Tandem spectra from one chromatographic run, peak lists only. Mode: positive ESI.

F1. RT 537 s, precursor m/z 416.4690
107.0758 3
122.1022 7
123.1113 8
137.0931 2
150.1042 17
151.1125 100
152.1187 11
164.1230 2
177.1352 6
191.1539 17
192.1592 2
205.1737 4
414.4902 2
416.4696 84

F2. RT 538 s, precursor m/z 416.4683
122.1019 4
123.1096 8
135.1138 2
149.1319 2
150.1052 9
151.1125 79
152.1174 9
164.1249 3
176.1264 2
177.1352 6
191.1539 15
205.1744 4
414.4872 4
416.4682 100

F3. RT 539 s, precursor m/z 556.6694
81.0897 6
95.1086 7
97.1240 4
109.1262 5
124.1187 11
254.3148 7
272.3279 7
326.3922 3
520.6389 18
521.6431 4
538.6558 100
539.6586 26
540.6518 3
556.6678 50

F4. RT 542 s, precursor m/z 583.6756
107.1119 8
121.1294 8
135.1512 12
139.1453 8
149.1681 8
247.3038 27
265.3180 92
283.3344 100
284.3371 15
299.3349 17
304.3373 9
324.3711 9
529.6293 19
564.6737 16

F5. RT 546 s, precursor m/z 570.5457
95.0854 7
109.0986 6
254.2854 9
266.2827 14
267.2877 6
268.2605 7
284.2953 41
285.3018 10
302.3036 9
534.5278 16
552.5356 100
553.5396 34
554.5323 5
570.5465 74

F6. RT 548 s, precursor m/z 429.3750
119.0837 8
135.0810 8
139.0740 9
149.0962 20
151.0758 8
163.1117 20
165.0897 93
175.1092 17
177.0942 15
191.1057 17
205.1195 13
233.1543 9
427.3973 53
429.3737 100

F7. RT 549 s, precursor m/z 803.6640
255.2327 19
256.2363 4
283.2635 100
284.2681 18
285.2698 2
311.2952 31
312.2989 4
799.6044 1
800.6011 1
801.5935 1

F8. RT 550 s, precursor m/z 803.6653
81.0679 3
85.1012 1
95.0839 1
175.1367 2
177.1160 2
255.2312 14
256.2350 6
283.2630 100
284.2656 17
311.2948 30
312.2960 9
339.3279 1
577.5344 2
787.5710 2

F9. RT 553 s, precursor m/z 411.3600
83.0843 39
97.0667 7
97.0979 6
110.0663 6
135.1182 4
149.0876 5
149.1275 4
163.1091 5
224.1576 4
278.2066 6
369.3522 6
393.3528 5
409.3441 5
411.3657 100

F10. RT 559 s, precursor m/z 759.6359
83.0745 1
85.1001 2
99.0779 1
117.0881 2
255.2306 20
256.2338 4
283.0470 2
283.2256 3
283.2642 100
284.2671 16
285.2685 4
311.2939 21
312.3007 4
757.5765 3

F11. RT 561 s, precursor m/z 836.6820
199.1706 5
227.2012 14
228.2041 6
255.2302 7
271.2349 3
283.2624 23
284.2701 6
309.2741 7
311.2969 6
832.7305 8
833.5821 4
833.6478 4
834.6427 4
836.6784 100

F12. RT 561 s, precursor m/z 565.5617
95.0847 5
264.2651 5
281.2906 13
282.2783 100
283.2842 15
299.3060 17
300.3021 5
309.3239 15
310.3089 61
311.3126 15
327.3355 15
562.5312 5
563.3838 6
565.5641 50

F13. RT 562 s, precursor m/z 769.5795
227.1910 1
228.2037 1
255.2340 1
256.2375 1
283.2554 1
284.2667 1
311.2960 1
514.3430 1
765.6212 21
766.6251 29
767.6265 9
769.5781 100

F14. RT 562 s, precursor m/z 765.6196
167.0688 1
227.2007 15
228.2000 1
255.2318 17
256.2346 3
283.2624 10
284.2596 2
308.2809 1
311.2854 1
311.3088 1
747.5950 1
762.6754 1
763.5111 1
765.6218 100

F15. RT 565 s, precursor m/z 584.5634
81.0711 6
268.3050 6
280.3003 34
281.3031 6
286.2756 7
296.2911 4
298.3131 41
299.3174 8
316.3263 8
548.5396 15
566.5532 98
567.5531 32
568.5580 6
584.5633 100

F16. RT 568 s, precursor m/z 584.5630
109.1035 10
141.1571 10
150.0668 9
268.2573 9
280.2931 18
296.2952 19
298.3071 15
306.2672 12
335.3293 10
548.5417 18
566.5522 100
567.5509 33
568.5592 16
584.5642 81

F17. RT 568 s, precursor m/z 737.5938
283.2668 1
522.3870 1
735.4622 2
735.5931 1
737.5935 100

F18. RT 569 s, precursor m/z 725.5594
163.1523 2
177.1644 1
243.2100 2
250.2588 2
284.2702 1
309.2727 2
355.3058 1
399.2571 2
409.3920 3
497.3467 1
712.8752 3
721.5745 2
722.6265 3
725.5567 100

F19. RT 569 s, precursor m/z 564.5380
80.0560 2
82.0662 4
252.2601 4
253.2766 3
262.2586 8
264.2693 100
265.2711 8
282.2804 15
516.5142 3
528.5018 4
529.5307 2
546.5269 35
547.5337 13
561.3448 2

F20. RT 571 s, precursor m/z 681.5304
86.0938 2
89.0625 2
213.1242 2
253.0713 2
269.2562 2
312.3056 3
547.2462 2
586.3724 2
600.1586 2
664.6352 3
677.9799 2
678.6320 2
679.4720 4
681.5300 100

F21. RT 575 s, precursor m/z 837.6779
175.1338 1
213.2029 1
214.1610 1
311.2938 4
312.2982 2
424.4267 2
765.5176 1
833.7456 2
835.5831 3
835.6722 5
835.7240 2
835.8882 2
836.1318 1
837.6815 100

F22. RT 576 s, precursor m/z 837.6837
133.1059 1
137.1354 1
233.1835 1
283.2649 2
311.2972 3
312.2992 1
313.3014 1
422.3037 1
493.3699 1
725.4700 2
758.9697 1
793.6990 1
835.6158 2
837.6827 100

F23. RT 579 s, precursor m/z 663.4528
147.1182 8
251.0461 17
327.0808 32
328.0788 8
383.1430 41
439.2075 66
440.2043 16
495.2684 56
496.2645 25
551.3303 29
552.3320 12
607.3916 100
608.3992 35
663.4557 100

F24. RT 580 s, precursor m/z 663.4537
251.0455 15
327.0807 18
328.0853 9
383.1437 28
439.2058 64
440.2089 14
495.2647 44
496.2702 13
551.3316 31
552.3392 9
607.3923 84
608.4010 21
609.3974 9
663.4572 100

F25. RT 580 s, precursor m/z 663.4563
251.0447 13
327.0775 27
328.0777 8
383.1418 26
384.1457 8
439.2046 45
440.2078 17
495.2660 51
496.2719 15
551.3333 35
552.3289 10
607.3923 92
608.3940 36
663.4552 100

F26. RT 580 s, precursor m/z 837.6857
133.0878 2
175.1331 2
269.2467 2
283.2607 3
311.2946 4
312.3143 3
372.1785 2
399.3391 2
553.3809 1
583.4292 2
681.7804 1
834.7569 3
835.0875 2
837.6793 100

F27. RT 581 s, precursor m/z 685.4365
118.0748 3
149.1288 2
251.2609 3
327.0831 3
358.2407 3
383.3621 2
496.2520 3
563.9183 2
616.5984 3
664.4570 2
664.6804 3
665.4841 3
682.6410 2
685.4413 100

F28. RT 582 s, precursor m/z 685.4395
298.2827 2
311.2895 2
316.2841 3
327.0674 2
337.7147 2
360.2302 2
380.2679 2
386.3192 3
440.2097 3
496.2851 4
638.7516 3
665.4672 4
672.7072 2
685.4367 100

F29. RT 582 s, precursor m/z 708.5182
121.0983 9
327.0773 28
363.1518 9
439.1981 26
440.2025 13
495.2682 79
497.2904 16
551.3277 16
607.3954 37
663.4489 100
664.4631 50
665.4634 20
692.4568 10
708.5102 13

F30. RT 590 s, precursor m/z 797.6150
197.0798 1
255.2340 1
283.2582 1
284.2768 1
570.4070 1
766.1384 1
793.6526 1
793.6814 1
794.0851 1
794.6079 1
794.6857 1
795.2455 1
795.6417 7
797.6131 100

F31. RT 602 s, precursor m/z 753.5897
87.0459 3
101.0570 3
130.0645 2
159.1394 2
217.1505 2
233.1758 4
283.2613 3
301.3052 2
311.2948 4
312.3029 2
389.2357 2
751.4903 2
751.6067 67
753.5887 100

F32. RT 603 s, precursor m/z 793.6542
117.0902 3
170.1192 1
194.0717 1
255.2250 1
283.2662 2
297.2757 1
311.2931 8
312.3005 4
312.7666 1
339.2881 2
379.2471 1
538.5366 1
789.7034 2
793.6550 100

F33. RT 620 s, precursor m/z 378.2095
179.0499 5
190.8694 4
219.0829 4
283.1140 6
332.8180 4
333.1532 7
335.1639 36
336.1786 12
337.1820 9
338.1825 5
351.1560 6
353.1820 13
355.1914 100
356.1971 27

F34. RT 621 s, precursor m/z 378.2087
138.9992 6
165.0004 5
174.9997 10
203.0458 9
215.0523 7
223.0408 7
332.8622 7
335.1668 46
336.1705 7
337.1769 12
353.1787 25
354.1881 6
355.1942 100
356.1985 24

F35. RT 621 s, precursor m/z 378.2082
146.9798 3
149.0096 3
179.0491 3
215.0511 4
285.1239 4
333.1445 3
335.1653 40
336.1698 10
336.8046 3
338.1849 5
351.1654 4
353.1833 13
355.1939 100
356.1957 24

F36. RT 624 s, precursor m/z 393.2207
193.0072 11
226.8928 14
227.1970 13
254.8876 13
271.0949 13
307.1437 10
325.1444 12
327.1619 24
329.1770 40
342.3178 15
347.1870 100
348.1984 20
365.1988 31
391.2178 11

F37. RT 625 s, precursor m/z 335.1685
151.0200 14
179.0491 15
189.0358 15
197.8879 14
201.0202 15
212.0277 16
226.8929 29
270.8850 15
283.1147 15
283.8781 19
306.8453 16
331.2189 15
333.1532 41
335.1650 100

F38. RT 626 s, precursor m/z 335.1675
151.9908 15
155.0135 23
165.0013 24
167.0209 20
190.0435 24
190.8740 25
199.8718 16
207.0855 15
208.8845 25
215.0520 15
227.1957 24
331.1364 17
333.1537 17
335.1635 100

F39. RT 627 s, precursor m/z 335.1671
133.9671 16
164.9968 15
216.0537 21
226.8891 19
253.8853 36
281.0982 16
282.8934 19
283.1178 21
286.8823 23
289.8717 15
306.8592 19
309.8774 18
333.1537 30
335.1685 100

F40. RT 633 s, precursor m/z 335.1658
114.9831 17
134.9762 14
144.9973 16
151.9911 15
152.9991 19
165.0008 22
190.8856 15
200.0303 16
218.8869 14
226.8851 34
241.0678 14
283.8863 21
333.1568 42
335.1660 100

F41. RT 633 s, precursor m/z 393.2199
97.9698 25
140.9992 30
149.0208 59
189.0398 25
283.0981 31
325.1515 32
327.1591 28
329.1747 52
335.1658 23
336.1704 26
347.1843 100
348.1954 42
365.1974 85
366.2078 28

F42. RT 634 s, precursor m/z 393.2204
146.9729 24
149.0223 21
152.9956 30
167.0311 23
269.0868 21
305.1304 25
325.1473 20
327.1642 65
329.1828 56
330.1789 35
347.1900 100
348.1890 32
365.2029 75
370.2032 46

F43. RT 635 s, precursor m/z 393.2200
130.9758 17
149.0230 24
164.9991 20
167.0124 17
307.1443 23
325.1472 24
327.1618 40
329.1717 28
334.1750 17
335.1676 19
345.2001 36
347.1857 100
365.1971 33
393.2232 20

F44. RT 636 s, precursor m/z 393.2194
126.9792 15
134.9905 12
165.0318 18
257.0883 13
325.1506 36
327.1643 13
329.1819 35
330.1807 19
336.1704 16
347.1876 100
348.1992 27
365.1938 34
366.1914 13
366.2161 15

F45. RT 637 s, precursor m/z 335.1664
138.9843 12
151.9886 21
160.9836 12
165.0004 14
187.0093 20
218.0075 17
219.8745 13
226.8939 16
265.1096 12
269.0827 13
289.8831 16
332.8722 15
333.1469 26
335.1666 100

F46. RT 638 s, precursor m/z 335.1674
152.9958 7
165.0007 9
177.9826 8
187.0003 8
203.0519 7
205.0653 7
207.0857 8
226.8944 10
232.8431 9
255.0669 9
279.0677 8
326.8213 8
333.1525 30
335.1655 100

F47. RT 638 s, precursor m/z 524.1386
152.9999 11
164.9996 9
226.8864 15
227.9078 9
234.8079 8
281.8184 11
283.0979 10
308.8081 15
333.1552 8
335.1637 34
355.1931 21
499.1125 29
501.1187 100
502.1269 21

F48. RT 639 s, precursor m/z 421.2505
188.0123 15
221.0995 13
257.0920 14
333.1503 23
335.1636 30
352.9026 13
353.1800 28
355.1938 100
356.1996 23
357.2062 27
373.2380 14
375.2196 40
376.2207 24
393.2298 18

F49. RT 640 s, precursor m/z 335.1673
123.9467 9
138.9840 22
164.9973 13
165.9716 12
188.8715 11
226.8899 10
227.1996 16
248.8504 9
255.0824 9
264.8670 9
282.8800 13
289.8732 11
333.1476 46
335.1665 100

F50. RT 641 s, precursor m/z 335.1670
148.9841 7
154.9780 7
179.0182 7
198.8983 7
219.8789 8
253.8722 6
254.8871 11
255.0740 7
268.8642 7
281.8743 9
282.8787 12
309.8709 17
333.1479 37
335.1660 100

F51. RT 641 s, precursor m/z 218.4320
109.1005 54
113.9607 48
114.9823 37
128.9145 37
131.9730 100
135.9249 51
136.9532 35
138.8676 74
140.9902 37
147.9673 43
168.9169 48
171.9629 57
176.9819 73
199.1218 59

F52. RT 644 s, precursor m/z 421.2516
165.0311 19
227.2078 13
257.0886 21
269.0794 22
340.2093 13
353.1849 17
354.1767 20
355.1915 87
356.1949 32
357.2086 63
358.2085 15
375.2189 100
393.2297 32
394.2322 16

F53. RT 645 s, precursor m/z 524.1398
168.9937 11
190.8739 11
226.8958 14
253.0612 11
282.8815 15
333.1526 13
335.1627 21
353.1791 18
356.1994 11
446.2567 12
499.1065 19
501.1272 100
502.1183 22
503.1281 18

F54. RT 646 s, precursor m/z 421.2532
152.0248 10
213.0255 9
236.0558 11
313.2054 9
331.1396 12
333.1752 15
336.1678 11
351.1669 9
353.1841 20
355.1908 100
356.1931 13
357.2068 17
375.2211 42
393.2311 16

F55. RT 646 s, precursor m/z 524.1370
179.0537 9
194.1684 8
224.0466 13
298.8232 9
333.1440 8
335.1659 16
336.1681 15
347.9820 8
353.1707 8
484.0938 8
499.1089 31
500.1109 19
501.1212 100
503.1263 8

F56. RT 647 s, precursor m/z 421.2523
179.0519 13
336.1790 18
337.1886 17
352.9095 15
353.1606 15
355.1951 100
356.1949 27
357.2134 48
358.2154 17
373.2162 14
375.2226 62
378.1967 13
393.2272 28
398.2361 28

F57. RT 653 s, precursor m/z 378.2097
151.9903 2
165.0001 3
179.0490 2
333.1508 3
334.1600 5
335.1659 33
336.1703 10
337.1827 12
338.1877 2
353.1775 10
354.1785 3
355.1922 100
356.1966 17
357.2011 2

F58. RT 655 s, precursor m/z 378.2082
155.0159 4
255.0655 5
283.1182 3
333.1540 6
334.1527 3
335.1659 56
336.1712 9
337.1840 16
353.1786 12
354.1864 3
355.1927 100
356.1960 25
357.1952 6
378.2122 3

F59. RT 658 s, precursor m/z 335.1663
119.0837 17
152.9955 10
161.0002 11
164.9989 16
201.0313 11
203.0516 14
211.9833 9
237.8880 10
255.0711 15
266.9036 9
269.0762 16
316.6983 9
333.1558 19
335.1657 100

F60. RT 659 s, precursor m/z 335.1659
146.9961 55
149.0093 53
155.0148 54
167.0245 57
168.0359 51
171.9440 54
201.0221 56
201.8742 61
226.8948 100
238.0643 58
260.8616 55
298.3577 49
330.8748 57
333.1479 67

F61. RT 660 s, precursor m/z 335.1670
134.9888 13
156.9931 14
159.9798 12
165.0000 17
175.0041 21
189.0392 14
197.0257 13
201.0368 13
205.0329 10
229.0630 11
281.0997 12
310.8405 11
333.1546 54
335.1630 100

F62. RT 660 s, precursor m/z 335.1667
138.9840 28
171.0218 12
180.8907 12
189.0109 13
199.0290 12
203.0601 15
212.0299 19
235.0403 13
242.8686 13
260.8816 14
282.1105 12
289.8802 15
333.1577 19
335.1688 100

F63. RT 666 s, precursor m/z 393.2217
149.0230 28
156.9979 16
311.1620 36
327.1733 17
328.1187 13
329.1786 61
330.1944 12
336.1684 19
340.8111 12
347.1885 100
348.1874 56
365.2036 49
367.1931 18
367.2123 18

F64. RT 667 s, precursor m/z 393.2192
90.9455 10
149.0224 17
155.9902 10
169.0570 11
307.1362 9
309.1454 13
329.1791 27
330.1741 11
331.1649 9
345.1894 12
347.1901 100
348.1956 12
350.7905 9
365.1942 20

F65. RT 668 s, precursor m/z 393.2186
87.0436 31
149.0182 46
167.0327 36
186.9728 33
190.0450 33
277.0951 34
323.1264 38
327.1657 34
329.1767 48
330.1679 31
345.1878 36
347.1869 100
365.1912 54
389.2395 32

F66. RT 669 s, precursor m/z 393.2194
126.9842 20
134.9942 17
159.9695 20
165.9743 16
293.2969 20
303.1801 20
323.1252 17
327.1797 26
329.1788 70
330.1852 20
347.1877 100
350.9088 17
365.2033 35
371.2254 18

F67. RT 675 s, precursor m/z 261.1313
84.0501 17
87.9545 14
111.8904 14
141.9602 17
164.9858 19
171.1135 27
186.9417 24
194.9634 15
196.1958 15
219.9252 16
234.8956 14
237.9487 15
243.1116 16
261.1346 100

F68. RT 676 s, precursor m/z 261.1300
76.9312 9
129.0537 9
133.0480 14
143.1171 9
148.0848 9
164.9800 9
166.9820 8
176.1001 12
186.0885 9
204.9352 20
206.0212 9
214.1239 9
237.9463 30
261.1300 100

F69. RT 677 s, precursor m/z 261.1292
116.9632 12
137.0876 13
152.9322 12
165.9832 13
178.9923 12
184.9914 13
186.9346 11
190.9980 12
207.8783 12
213.9733 13
229.1382 18
231.1338 12
236.9814 12
261.1320 100

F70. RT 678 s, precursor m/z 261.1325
86.0579 12
141.0874 13
159.0743 15
167.9866 15
173.0242 11
177.0866 14
184.9963 24
214.8720 12
218.9703 13
229.0453 14
233.0010 9
239.0033 15
242.9713 10
261.1311 100

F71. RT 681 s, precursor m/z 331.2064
110.0685 11
113.9632 9
114.0908 9
117.9536 8
130.0830 8
141.0684 9
214.8750 8
217.9215 12
246.8745 11
254.8940 8
281.1849 10
282.8798 10
311.3048 9
331.2108 100

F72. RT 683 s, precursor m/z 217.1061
90.9494 6
133.0397 10
134.9550 7
141.9537 10
150.9308 10
154.9930 7
169.9488 5
200.0856 8
207.0276 4
217.1050 100

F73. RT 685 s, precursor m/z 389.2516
97.1022 8
108.0824 9
117.0689 10
128.0688 9
130.0596 7
137.0439 10
168.9437 10
245.9015 8
272.8208 9
348.9675 10
373.2761 9
378.8715 9
387.2295 19
389.2524 100

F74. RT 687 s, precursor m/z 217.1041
84.0796 8
112.0894 9
133.1087 8
133.9259 10
151.9375 9
155.9768 6
181.1531 7
189.0451 5
193.9902 11
217.1036 100

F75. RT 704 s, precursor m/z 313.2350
83.0824 11
93.0694 10
142.9624 13
154.1345 15
160.1160 9
163.1395 11
194.0848 14
233.0577 13
248.9138 9
249.2309 11
254.2540 17
265.2572 14
295.2116 5
313.2357 100

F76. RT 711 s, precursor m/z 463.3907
98.9829 100
116.9953 20
138.1339 5
217.1990 6
239.2320 5
265.2155 7
273.1939 7
302.1432 6
311.2936 6
339.2703 6
405.4365 7
433.2986 6
434.3432 5
439.4363 5

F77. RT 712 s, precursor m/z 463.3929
97.0290 5
98.9832 100
116.9935 14
119.0857 6
161.1312 6
165.0750 5
171.0660 4
171.1469 4
205.1985 5
225.0457 6
296.2322 5
311.2960 4
420.8402 4
461.2655 7

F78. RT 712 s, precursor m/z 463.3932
98.9827 100
105.0683 4
121.1024 5
126.0229 6
149.1326 11
162.0029 4
163.1484 4
171.1181 4
189.1597 5
201.1563 6
288.1259 5
397.2057 5
445.3329 4
447.2672 4

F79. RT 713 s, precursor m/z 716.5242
87.0437 2
124.0810 3
196.1694 2
282.2818 6
304.2601 7
305.2624 2
306.2787 100
307.2832 18
308.2977 14
313.2716 8
314.2740 4
575.5092 3
577.5206 3
695.5773 4

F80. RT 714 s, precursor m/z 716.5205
85.0998 3
89.0590 4
128.0682 3
282.2777 8
299.2603 3
304.2667 8
305.2643 3
306.2792 100
307.2854 23
308.2932 9
313.2718 12
546.5238 3
695.5724 3
696.5835 3

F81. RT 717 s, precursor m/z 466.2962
89.0581 6
95.0856 7
98.9834 100
116.9934 11
126.0213 13
169.1045 5
203.1797 6
229.0180 5
299.0587 6
300.0605 7
302.1427 8
323.2722 7
464.2928 12
466.2999 25

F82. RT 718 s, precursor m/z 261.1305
124.1099 5
174.9016 14
196.9818 12
208.8910 18
226.8960 9
236.8768 10
249.9064 9
259.2810 8
261.1294 100

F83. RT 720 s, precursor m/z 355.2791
95.0834 13
109.1005 14
123.1148 14
125.0246 13
177.1619 11
239.0912 14
293.1656 8
294.1198 12
308.7924 9
309.8086 11
321.2306 12
338.3514 11
353.2202 9
355.2779 100

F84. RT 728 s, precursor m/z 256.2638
95.0840 14
102.0918 12
103.0765 11
114.0900 10
133.1007 12
143.9740 12
215.8875 10
221.8935 10
223.8918 5
231.8929 12
256.2655 100

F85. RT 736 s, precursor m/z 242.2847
85.0997 3
116.0678 7
135.1127 7
169.0920 8
192.9053 4
202.1260 11
210.9073 3
236.8842 6
237.8740 3
242.2853 100

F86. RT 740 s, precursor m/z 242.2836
81.0658 10
84.0789 10
132.9699 11
141.1642 15
163.1411 11
165.1243 11
190.8718 7
196.9015 11
201.8681 8
231.8952 10
242.2867 100

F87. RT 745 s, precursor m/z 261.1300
131.9735 6
147.1142 7
186.9264 5
205.9917 8
207.0086 8
226.9016 7
231.9095 8
236.8826 6
243.1734 6
249.9112 7
251.9102 6
254.1685 8
254.9105 7
261.1310 100

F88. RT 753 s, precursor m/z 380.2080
140.9821 45
144.9901 33
157.0161 41
165.0124 35
174.9883 50
179.0087 33
189.0022 38
196.9838 33
203.0209 36
337.1778 36
339.1850 62
355.1961 60
356.2067 36
357.1944 100

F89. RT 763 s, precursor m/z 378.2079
191.0351 11
258.9215 18
273.9787 13
282.2782 12
312.8163 14
330.8118 16
333.1492 11
335.1682 82
336.1666 18
336.1891 13
337.1992 23
354.8817 13
355.1945 100
356.1933 25

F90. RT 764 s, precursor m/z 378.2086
138.9828 18
201.0261 16
207.0083 14
212.9230 15
319.2209 13
334.8825 13
335.1701 49
337.1830 17
351.1703 21
353.1835 26
355.1946 100
356.1992 33
362.8263 15
376.2508 16

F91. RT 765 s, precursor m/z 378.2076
162.9995 16
164.9994 14
227.1944 20
257.0894 13
300.0488 11
304.8757 11
321.1982 14
331.1450 18
335.1624 49
336.1707 15
350.9117 12
353.1758 21
355.1933 100
356.1978 15

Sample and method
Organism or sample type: Homo sapiens
Instrument: maXis
Extract: 90% ethanol
Material: feces (swab extract)
Title: AMG 500 09202016
